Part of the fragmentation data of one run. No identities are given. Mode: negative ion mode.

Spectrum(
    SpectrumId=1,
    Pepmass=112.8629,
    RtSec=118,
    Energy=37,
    peaks=[(60.9775, 389), (74.9770, 407), (81.0500, 405), (84.9909, 999), (108.0432, 515)]
)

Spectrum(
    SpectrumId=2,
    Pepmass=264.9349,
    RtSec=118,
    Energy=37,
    peaks=[(52.5333, 19), (53.5485, 17), (56.6267, 17), (63.4660, 18), (72.1186, 30), (90.5514, 22), (95.6868, 17), (112.9860, 999), (236.0333, 17), (253.0906, 16)]
)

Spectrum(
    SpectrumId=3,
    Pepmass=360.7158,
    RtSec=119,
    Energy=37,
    peaks=[(55.3215, 51), (65.1220, 56), (99.5828, 53), (101.8681, 50), (106.6717, 52), (126.9051, 594), (149.5036, 64), (160.7140, 54), (322.5302, 56), (360.7163, 999)]
)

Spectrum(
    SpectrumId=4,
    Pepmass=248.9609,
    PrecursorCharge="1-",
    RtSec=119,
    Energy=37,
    peaks=[(112.9860, 999)]
)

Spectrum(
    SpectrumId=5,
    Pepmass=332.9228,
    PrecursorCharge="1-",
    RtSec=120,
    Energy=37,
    peaks=[(71.4580, 25), (112.9860, 999), (180.9737, 54)]
)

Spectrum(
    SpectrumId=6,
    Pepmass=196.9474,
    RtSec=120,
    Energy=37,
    peaks=[(65.3804, 111), (82.4467, 127), (94.4887, 118), (112.9862, 999), (125.6997, 118), (125.8897, 118), (126.9054, 273), (137.5480, 115)]
)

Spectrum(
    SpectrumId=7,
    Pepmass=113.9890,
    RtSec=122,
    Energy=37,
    peaks=[(70.8876, 999)]
)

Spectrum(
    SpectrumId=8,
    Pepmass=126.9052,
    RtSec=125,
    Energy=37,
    peaks=[(126.9053, 999)]
)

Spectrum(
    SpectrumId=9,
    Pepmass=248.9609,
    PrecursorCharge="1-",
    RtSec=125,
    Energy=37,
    peaks=[(54.3165, 42), (55.6651, 35), (72.6410, 76), (112.9858, 999), (113.9892, 949), (127.4938, 40), (132.7157, 38), (163.9284, 43)]
)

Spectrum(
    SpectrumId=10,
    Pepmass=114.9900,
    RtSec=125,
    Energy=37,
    peaks=[(56.4137, 999), (59.5201, 915), (64.9926, 996), (66.1426, 877), (73.0467, 812), (91.6927, 972), (100.7924, 882)]
)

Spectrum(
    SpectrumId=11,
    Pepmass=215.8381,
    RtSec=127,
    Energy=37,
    peaks=[(51.0481, 21), (73.1037, 21), (95.0663, 21), (126.9052, 363), (215.8382, 999)]
)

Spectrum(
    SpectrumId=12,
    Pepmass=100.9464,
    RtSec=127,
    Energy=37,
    peaks=[(65.0722, 17), (70.9388, 120), (84.9513, 24), (100.9463, 999)]
)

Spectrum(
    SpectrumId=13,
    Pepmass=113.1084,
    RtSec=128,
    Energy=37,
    peaks=[(69.1581, 559), (69.9323, 442), (75.4947, 455), (84.9910, 999), (108.4949, 493)]
)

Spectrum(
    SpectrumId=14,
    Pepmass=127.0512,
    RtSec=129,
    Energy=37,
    peaks=[(126.9053, 999), (127.0492, 6)]
)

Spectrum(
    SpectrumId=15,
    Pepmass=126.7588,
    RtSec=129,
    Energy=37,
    peaks=[(126.9053, 999), (127.0496, 9)]
)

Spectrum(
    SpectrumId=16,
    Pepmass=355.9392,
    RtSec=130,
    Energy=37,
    peaks=[(58.6551, 194), (59.4742, 176), (70.9380, 175), (74.4804, 162), (99.4875, 163), (126.9054, 999), (214.9164, 176)]
)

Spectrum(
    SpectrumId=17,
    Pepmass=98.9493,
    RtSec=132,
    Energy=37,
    peaks=[(82.9543, 51), (98.9493, 999)]
)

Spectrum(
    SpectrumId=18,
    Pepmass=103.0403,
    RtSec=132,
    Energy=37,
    peaks=[(50.7589, 114), (59.0138, 999), (72.6352, 155), (101.4406, 128)]
)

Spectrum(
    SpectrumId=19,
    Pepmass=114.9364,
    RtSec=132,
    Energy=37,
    peaks=[(75.1183, 51), (92.6330, 53), (110.8534, 49), (114.9367, 999)]
)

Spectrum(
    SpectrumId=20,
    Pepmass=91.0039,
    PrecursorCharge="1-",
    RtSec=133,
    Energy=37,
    peaks=[(65.0792, 964), (69.7586, 922), (69.9013, 970), (87.4069, 999)]
)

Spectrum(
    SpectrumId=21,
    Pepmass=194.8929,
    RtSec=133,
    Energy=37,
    peaks=[(126.9054, 999), (194.8926, 46)]
)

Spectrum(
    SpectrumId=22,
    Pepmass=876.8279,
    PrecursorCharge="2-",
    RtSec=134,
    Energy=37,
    peaks=[(70.5895, 272), (112.9859, 999), (180.9737, 165), (248.9613, 601), (316.9491, 439), (384.9381, 173), (452.9259, 46), (846.2939, 35), (1440.7659, 39), (1710.0104, 34)]
)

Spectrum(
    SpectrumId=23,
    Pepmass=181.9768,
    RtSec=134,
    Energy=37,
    peaks=[(58.0615, 231), (99.9254, 250), (112.9862, 427), (113.9892, 999), (116.0954, 215)]
)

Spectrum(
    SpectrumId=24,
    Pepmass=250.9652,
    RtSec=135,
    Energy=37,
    peaks=[(76.3992, 102), (97.3823, 357), (99.5828, 109), (112.7613, 102), (112.9862, 999), (114.9906, 749), (168.6493, 117), (197.6526, 101), (220.5915, 140)]
)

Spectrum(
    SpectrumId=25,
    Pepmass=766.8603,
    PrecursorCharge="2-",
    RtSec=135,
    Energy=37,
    peaks=[(82.8616, 70), (112.3454, 64), (112.9860, 999), (180.9735, 88), (214.1985, 64), (248.9616, 279), (316.9487, 88), (520.9160, 63), (661.5193, 62), (718.7434, 61)]
)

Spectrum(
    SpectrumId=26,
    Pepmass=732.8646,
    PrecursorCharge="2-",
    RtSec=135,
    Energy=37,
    peaks=[(72.9694, 98), (77.9949, 86), (92.7754, 77), (99.6341, 85), (112.9859, 999), (180.9734, 141), (248.9610, 443), (316.9498, 339), (328.8317, 109), (775.8449, 100)]
)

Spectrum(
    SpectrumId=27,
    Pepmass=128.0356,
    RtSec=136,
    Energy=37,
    peaks=[(51.9674, 559), (88.6539, 556), (88.9189, 566), (119.5681, 556), (128.0358, 999)]
)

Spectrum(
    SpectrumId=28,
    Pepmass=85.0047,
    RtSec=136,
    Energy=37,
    peaks=[(58.1951, 285), (62.1350, 279), (66.4484, 284), (72.1016, 999), (74.7279, 286), (85.0047, 406)]
)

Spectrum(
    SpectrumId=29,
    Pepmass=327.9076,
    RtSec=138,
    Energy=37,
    peaks=[(63.4058, 28), (71.1746, 55), (71.1786, 68), (72.7668, 26), (120.7917, 23), (126.9052, 999), (161.5711, 22), (270.3418, 25)]
)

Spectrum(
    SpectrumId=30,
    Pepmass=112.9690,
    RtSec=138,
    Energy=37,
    peaks=[(56.0312, 554), (61.6289, 615), (84.9909, 999), (86.8586, 637), (89.0559, 670), (96.2450, 672), (97.2403, 611)]
)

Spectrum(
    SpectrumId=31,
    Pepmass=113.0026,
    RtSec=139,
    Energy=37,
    peaks=[(65.0892, 400), (68.9959, 450), (72.8755, 422), (84.9910, 999)]
)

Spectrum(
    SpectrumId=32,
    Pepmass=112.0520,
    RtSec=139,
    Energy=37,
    peaks=[(61.8174, 146), (74.1982, 120), (76.0980, 130), (79.0984, 135), (112.0522, 999)]
)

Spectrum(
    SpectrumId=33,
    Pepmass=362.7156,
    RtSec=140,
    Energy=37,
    peaks=[(62.8845, 30), (126.9052, 494), (343.9487, 42), (362.7158, 999)]
)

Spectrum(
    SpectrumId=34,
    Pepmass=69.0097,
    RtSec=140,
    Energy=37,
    peaks=[(54.0764, 510), (67.4659, 480), (69.0097, 999)]
)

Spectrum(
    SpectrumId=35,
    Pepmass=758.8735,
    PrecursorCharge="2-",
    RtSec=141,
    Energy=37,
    peaks=[(72.5083, 54), (112.9859, 999), (180.9736, 93), (248.9617, 387), (316.9485, 89), (384.9378, 67), (654.2772, 57), (789.4716, 57), (1026.2301, 56), (1102.0153, 61)]
)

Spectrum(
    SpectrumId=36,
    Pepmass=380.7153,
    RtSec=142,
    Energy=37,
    peaks=[(71.2163, 35), (126.9054, 999), (380.7163, 99)]
)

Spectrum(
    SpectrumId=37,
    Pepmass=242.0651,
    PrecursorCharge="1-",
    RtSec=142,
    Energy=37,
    peaks=[(63.0589, 126), (102.0563, 999), (146.1099, 143), (194.0552, 152)]
)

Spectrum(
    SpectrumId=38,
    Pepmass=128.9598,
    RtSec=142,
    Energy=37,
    peaks=[(63.4483, 596), (64.2028, 569), (68.2538, 694), (72.6865, 999), (78.4188, 635), (93.4683, 658), (102.6333, 764), (105.0740, 706)]
)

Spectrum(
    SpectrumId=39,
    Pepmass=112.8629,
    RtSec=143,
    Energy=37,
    peaks=[(51.0085, 244), (60.0184, 225), (84.9908, 999), (104.0903, 216), (105.8829, 241)]
)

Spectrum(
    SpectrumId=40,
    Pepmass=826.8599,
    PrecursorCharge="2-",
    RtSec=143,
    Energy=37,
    peaks=[(94.1170, 48), (112.9859, 999), (136.3439, 49), (141.6561, 49), (180.9731, 77), (248.9614, 292), (316.9483, 77), (353.8477, 56), (587.8074, 61), (1039.1499, 75)]
)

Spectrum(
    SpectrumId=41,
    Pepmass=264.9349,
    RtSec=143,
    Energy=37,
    peaks=[(50.5841, 95), (52.0962, 80), (72.1206, 141), (90.9663, 90), (102.2781, 90), (112.9859, 999), (129.2050, 82), (130.4217, 83), (199.2524, 93), (261.4606, 99)]
)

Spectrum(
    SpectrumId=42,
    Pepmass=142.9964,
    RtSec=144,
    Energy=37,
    peaks=[(59.9382, 135), (71.9384, 157), (75.0089, 999), (87.8980, 140)]
)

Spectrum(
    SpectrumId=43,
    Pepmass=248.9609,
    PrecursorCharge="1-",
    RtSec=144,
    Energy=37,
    peaks=[(112.9859, 999), (180.9739, 14)]
)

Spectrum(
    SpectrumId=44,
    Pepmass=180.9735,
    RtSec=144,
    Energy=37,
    peaks=[(71.5537, 28), (112.9860, 999)]
)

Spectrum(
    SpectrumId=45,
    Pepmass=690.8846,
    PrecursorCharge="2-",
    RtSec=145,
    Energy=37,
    peaks=[(112.9858, 999), (180.9745, 102), (248.9610, 562), (316.9453, 314), (460.6007, 102), (480.1857, 123), (769.4986, 106), (786.3942, 104), (804.0599, 104), (873.0433, 116)]
)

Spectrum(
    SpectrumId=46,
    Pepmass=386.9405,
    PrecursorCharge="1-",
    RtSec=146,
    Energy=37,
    peaks=[(71.9436, 118), (71.9469, 281), (112.9857, 999), (114.9902, 192), (159.1785, 110), (176.0635, 110), (264.2088, 107)]
)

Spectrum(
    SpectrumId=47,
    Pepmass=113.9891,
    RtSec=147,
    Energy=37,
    peaks=[(51.2895, 136), (62.0166, 127), (62.7892, 139), (64.9074, 144), (70.8880, 999), (73.2460, 131)]
)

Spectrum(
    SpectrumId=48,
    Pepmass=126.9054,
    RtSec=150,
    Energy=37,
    peaks=[(126.9055, 999)]
)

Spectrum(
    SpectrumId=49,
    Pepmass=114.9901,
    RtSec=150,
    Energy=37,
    peaks=[(71.6542, 999), (81.1069, 272), (97.1212, 282)]
)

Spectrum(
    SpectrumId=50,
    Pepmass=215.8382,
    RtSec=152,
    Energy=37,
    peaks=[(126.9052, 447), (163.1471, 28), (175.0175, 28), (215.8383, 999)]
)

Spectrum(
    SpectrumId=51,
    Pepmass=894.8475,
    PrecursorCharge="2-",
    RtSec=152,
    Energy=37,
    peaks=[(112.9856, 999), (180.4430, 99), (248.9603, 214), (309.0559, 108), (316.9487, 135), (323.5092, 101), (871.8560, 112), (1032.9766, 99), (1068.9135, 109), (1341.4138, 113)]
)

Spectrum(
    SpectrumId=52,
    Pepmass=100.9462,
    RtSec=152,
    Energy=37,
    peaks=[(70.9365, 68), (84.9515, 53), (97.3827, 24), (100.9465, 999)]
)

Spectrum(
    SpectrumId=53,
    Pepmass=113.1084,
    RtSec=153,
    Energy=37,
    peaks=[(56.0297, 746), (83.5442, 882), (84.9911, 999), (93.4437, 888), (95.6883, 776), (96.9399, 793)]
)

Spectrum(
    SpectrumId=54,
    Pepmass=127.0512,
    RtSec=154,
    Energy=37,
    peaks=[(126.9054, 999)]
)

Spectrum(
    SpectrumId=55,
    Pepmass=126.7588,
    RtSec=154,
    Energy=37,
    peaks=[(126.9054, 999)]
)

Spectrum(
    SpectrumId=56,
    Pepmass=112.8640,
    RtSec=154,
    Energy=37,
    peaks=[(56.2610, 178), (60.9153, 139), (68.6080, 145), (70.4487, 143), (79.7731, 167), (84.9910, 999), (87.7152, 160)]
)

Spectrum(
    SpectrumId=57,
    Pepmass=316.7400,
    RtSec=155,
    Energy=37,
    peaks=[(112.9860, 999), (180.9736, 45), (316.7408, 16)]
)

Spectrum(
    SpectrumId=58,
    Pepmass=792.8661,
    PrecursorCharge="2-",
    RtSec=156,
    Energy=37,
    peaks=[(72.3807, 14), (112.9859, 999), (180.9735, 168), (248.9350, 19), (248.9610, 588), (316.9490, 386), (384.9362, 228), (452.9231, 87), (577.6736, 13), (1176.9209, 14)]
)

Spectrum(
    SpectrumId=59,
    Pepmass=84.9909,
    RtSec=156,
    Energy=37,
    peaks=[(77.8941, 999)]
)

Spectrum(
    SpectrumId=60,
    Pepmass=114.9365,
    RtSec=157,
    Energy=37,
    peaks=[(81.3651, 53), (87.8985, 61), (109.4411, 51), (114.9366, 999)]
)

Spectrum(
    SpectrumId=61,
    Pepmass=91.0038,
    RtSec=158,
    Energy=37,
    peaks=[(59.8579, 999), (74.6444, 991)]
)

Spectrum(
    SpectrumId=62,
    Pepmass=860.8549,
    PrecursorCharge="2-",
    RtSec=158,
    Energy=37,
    peaks=[(70.9855, 31), (70.9896, 73), (112.9858, 999), (180.9734, 143), (248.9612, 630), (316.9492, 482), (384.9376, 181), (452.9250, 88), (742.1345, 18), (796.2422, 20)]
)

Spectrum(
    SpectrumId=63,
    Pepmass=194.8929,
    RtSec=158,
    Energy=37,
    peaks=[(70.5879, 39), (70.5921, 17), (126.9053, 999), (194.8928, 34)]
)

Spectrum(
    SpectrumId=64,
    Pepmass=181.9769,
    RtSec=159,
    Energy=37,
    peaks=[(53.6728, 210), (71.6442, 967), (81.6143, 182), (84.9399, 181), (112.9853, 244), (113.9893, 999), (116.4608, 253), (120.5845, 195)]
)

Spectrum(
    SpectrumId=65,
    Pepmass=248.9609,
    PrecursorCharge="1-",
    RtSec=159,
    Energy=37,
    peaks=[(64.9271, 155), (112.9857, 999), (113.0897, 150), (114.9898, 827), (134.0063, 199)]
)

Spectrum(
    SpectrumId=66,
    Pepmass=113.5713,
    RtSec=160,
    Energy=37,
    peaks=[(50.1720, 797), (51.2135, 762), (52.9053, 844), (53.8386, 770), (54.3298, 777), (74.8567, 884), (94.3204, 999), (111.9956, 774)]
)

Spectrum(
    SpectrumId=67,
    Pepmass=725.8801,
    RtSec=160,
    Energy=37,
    peaks=[(112.9859, 999), (113.9894, 112), (169.9424, 62), (180.9736, 116), (248.9614, 399), (249.9642, 256), (303.8861, 65), (316.9499, 128), (317.9524, 88), (479.7935, 69)]
)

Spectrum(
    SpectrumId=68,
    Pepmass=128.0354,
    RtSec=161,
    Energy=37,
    peaks=[(52.4067, 453), (59.0893, 396), (92.7103, 429), (118.1974, 393), (121.1112, 380), (128.0355, 999)]
)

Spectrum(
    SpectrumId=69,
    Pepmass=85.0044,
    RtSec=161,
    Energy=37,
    peaks=[(53.7141, 365), (55.5419, 490), (76.7526, 370), (79.6900, 398), (85.0048, 999)]
)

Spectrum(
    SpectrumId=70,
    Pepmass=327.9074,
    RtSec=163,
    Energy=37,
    peaks=[(58.1750, 22), (72.9982, 28), (82.3031, 21), (126.9053, 999), (150.2538, 23), (317.7568, 23)]
)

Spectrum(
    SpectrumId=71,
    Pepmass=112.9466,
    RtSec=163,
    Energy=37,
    peaks=[(57.5495, 213), (70.9767, 200), (74.4419, 213), (84.9909, 999), (92.8494, 220)]
)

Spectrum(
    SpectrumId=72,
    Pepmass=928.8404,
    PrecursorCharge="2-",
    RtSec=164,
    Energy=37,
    peaks=[(112.9859, 999), (180.9738, 130), (248.9610, 477), (316.9491, 366), (384.9378, 230), (452.9252, 118), (520.9094, 55), (905.8636, 32), (914.1129, 31), (1121.6820, 34)]
)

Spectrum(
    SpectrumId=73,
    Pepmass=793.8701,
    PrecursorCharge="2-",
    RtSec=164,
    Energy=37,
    peaks=[(112.9857, 999), (113.9896, 114), (115.8360, 58), (180.9738, 89), (248.9608, 451), (249.9644, 87), (316.9486, 324), (317.9516, 66), (384.9373, 110), (1364.7014, 70)]
)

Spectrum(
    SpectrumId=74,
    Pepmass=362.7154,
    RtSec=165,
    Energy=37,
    peaks=[(56.8940, 42), (63.2995, 35), (66.3659, 40), (68.8559, 44), (71.7579, 42), (78.2511, 36), (103.6230, 39), (126.9053, 698), (362.7164, 999)]
)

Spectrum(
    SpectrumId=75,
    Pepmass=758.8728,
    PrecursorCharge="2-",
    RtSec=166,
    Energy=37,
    peaks=[(70.4868, 349), (97.3904, 49), (112.9860, 999), (180.9727, 125), (248.9614, 357), (316.9494, 248), (384.9356, 54), (429.9156, 43), (1169.9127, 38), (1327.8700, 51)]
)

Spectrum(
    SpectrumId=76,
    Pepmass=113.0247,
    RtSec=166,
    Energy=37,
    peaks=[(69.0968, 357), (79.2489, 471), (84.9909, 999), (89.4147, 395), (93.3027, 384), (93.3894, 354), (99.5100, 348)]
)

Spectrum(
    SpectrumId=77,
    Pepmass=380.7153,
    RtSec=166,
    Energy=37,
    peaks=[(126.9053, 999), (380.7152, 145)]
)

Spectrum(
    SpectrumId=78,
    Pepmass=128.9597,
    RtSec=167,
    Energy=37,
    peaks=[(62.6820, 655), (72.6852, 999), (78.5488, 607), (79.2509, 624)]
)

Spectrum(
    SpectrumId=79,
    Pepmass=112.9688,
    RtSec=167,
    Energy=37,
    peaks=[(60.6857, 206), (72.5930, 225), (72.5964, 235), (84.9910, 999), (88.9277, 194), (90.3109, 216)]
)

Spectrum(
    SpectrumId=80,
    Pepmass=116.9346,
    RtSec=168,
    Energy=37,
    peaks=[(52.1262, 117), (57.9246, 141), (59.7368, 137), (68.3935, 118), (69.0725, 135), (73.3746, 128), (76.6932, 122), (82.3008, 130), (108.2869, 126), (116.9349, 999)]
)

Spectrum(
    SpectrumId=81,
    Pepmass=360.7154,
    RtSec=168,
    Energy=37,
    peaks=[(58.4193, 31), (61.3440, 32), (72.1208, 79), (126.9054, 642), (319.3939, 38), (360.7167, 999)]
)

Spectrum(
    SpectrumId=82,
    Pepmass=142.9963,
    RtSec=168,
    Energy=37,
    peaks=[(61.1975, 133), (73.1257, 138), (75.0089, 999), (78.4127, 154), (86.0785, 153), (111.5101, 143), (130.6438, 144)]
)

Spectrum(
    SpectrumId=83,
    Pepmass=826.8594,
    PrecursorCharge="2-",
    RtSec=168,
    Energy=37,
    peaks=[(68.9673, 38), (112.9860, 999), (127.8061, 41), (180.9740, 127), (245.3076, 42), (248.9614, 293), (316.9500, 274), (384.9375, 75), (688.4982, 44), (723.9953, 52)]
)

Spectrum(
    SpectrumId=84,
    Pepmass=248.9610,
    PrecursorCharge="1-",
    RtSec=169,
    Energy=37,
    peaks=[(112.9860, 999)]
)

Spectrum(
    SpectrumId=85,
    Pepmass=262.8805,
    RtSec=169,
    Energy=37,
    peaks=[(55.7241, 88), (57.2745, 85), (57.7293, 78), (64.6466, 90), (109.8399, 105), (125.4608, 95), (126.9054, 999), (127.4368, 95), (194.8931, 220), (247.7786, 118)]
)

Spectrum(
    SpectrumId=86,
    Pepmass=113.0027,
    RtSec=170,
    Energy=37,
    peaks=[(63.5669, 162), (70.7308, 999), (70.7350, 348), (84.9909, 307), (90.8349, 162), (92.8517, 196), (94.9000, 165), (97.3910, 200)]
)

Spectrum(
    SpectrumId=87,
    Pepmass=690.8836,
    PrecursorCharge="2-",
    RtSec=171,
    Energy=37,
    peaks=[(71.4581, 289), (78.7609, 52), (104.4411, 55), (112.9861, 999), (180.9736, 96), (248.9615, 279), (316.9490, 113), (442.8752, 53), (1232.9650, 60), (1302.4249, 55)]
)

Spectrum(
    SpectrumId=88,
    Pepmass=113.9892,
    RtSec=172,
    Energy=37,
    peaks=[(51.8701, 160), (61.7627, 197), (68.2847, 170), (70.9308, 387), (70.9350, 999), (71.7694, 162), (75.7773, 156), (101.5919, 172), (111.7495, 182)]
)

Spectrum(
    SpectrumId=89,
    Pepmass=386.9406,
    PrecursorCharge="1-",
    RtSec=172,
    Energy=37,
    peaks=[(58.2287, 89), (61.6282, 90), (112.9860, 999), (113.1515, 93), (114.4429, 82), (114.9899, 179), (118.6889, 98), (141.6763, 103), (255.3445, 99)]
)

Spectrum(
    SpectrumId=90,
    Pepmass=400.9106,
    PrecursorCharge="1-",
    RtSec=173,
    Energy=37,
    peaks=[(65.0721, 93), (112.9860, 999), (121.0032, 116), (164.1870, 97), (351.2495, 121)]
)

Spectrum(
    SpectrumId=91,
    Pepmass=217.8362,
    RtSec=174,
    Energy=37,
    peaks=[(57.3910, 52), (73.2627, 53), (74.8044, 57), (77.6159, 61), (81.6262, 52), (92.2305, 54), (126.9052, 497), (129.7947, 56), (140.5075, 61), (217.8368, 999)]
)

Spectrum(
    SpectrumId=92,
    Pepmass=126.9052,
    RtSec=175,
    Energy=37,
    peaks=[(126.9054, 999)]
)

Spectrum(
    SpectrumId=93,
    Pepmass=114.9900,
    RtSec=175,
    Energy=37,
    peaks=[(63.6882, 133), (70.5637, 999), (70.5680, 724), (108.2923, 165)]
)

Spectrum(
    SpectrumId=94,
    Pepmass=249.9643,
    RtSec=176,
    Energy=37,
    peaks=[(54.2809, 57), (58.0497, 53), (73.5614, 64), (112.9861, 999), (113.9893, 744), (114.4839, 67)]
)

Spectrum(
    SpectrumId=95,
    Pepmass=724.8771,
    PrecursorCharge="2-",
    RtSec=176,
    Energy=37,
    peaks=[(71.9677, 15), (112.9858, 999), (180.9735, 180), (248.9612, 570), (316.9492, 393), (384.9366, 145), (452.9254, 34)]
)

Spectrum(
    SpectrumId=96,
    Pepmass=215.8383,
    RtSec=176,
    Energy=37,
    peaks=[(51.4060, 17), (64.4689, 19), (67.8899, 19), (70.8153, 20), (72.4104, 37), (97.3896, 22), (101.8204, 18), (126.9054, 389), (168.5361, 20), (215.8383, 999)]
)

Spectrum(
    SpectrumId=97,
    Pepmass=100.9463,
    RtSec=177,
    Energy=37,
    peaks=[(53.9489, 19), (57.0343, 20), (84.9515, 21), (100.9462, 999)]
)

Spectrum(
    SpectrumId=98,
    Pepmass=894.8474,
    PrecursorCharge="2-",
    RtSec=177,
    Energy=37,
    peaks=[(57.4504, 41), (85.9623, 37), (112.9859, 999), (180.9739, 135), (211.8500, 35), (248.9612, 285), (316.9492, 210), (357.2002, 48), (441.9542, 47)]
)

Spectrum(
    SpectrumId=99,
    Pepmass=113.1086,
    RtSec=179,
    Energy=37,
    peaks=[(51.2163, 501), (68.9958, 551), (84.9909, 999), (100.2617, 489)]
)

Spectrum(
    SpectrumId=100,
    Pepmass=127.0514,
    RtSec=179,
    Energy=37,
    peaks=[(126.9054, 999)]
)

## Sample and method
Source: Mus musculus
Acquired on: Thermo Q Exactive Plus Orbitrap
Run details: genotype: GLS2 knockout; treatment: 5 mM glutamine resupply after glutamine-free medium; time: 60 min after glutamine; material: primary hepatocytes; chromatography: Other; HILICpak VT50 2D column (150 mm x 2.0 mm, 5 µm particle size, Shodex, Japan)
Dataset: GLS2KO vs WT mouse hepatocytes
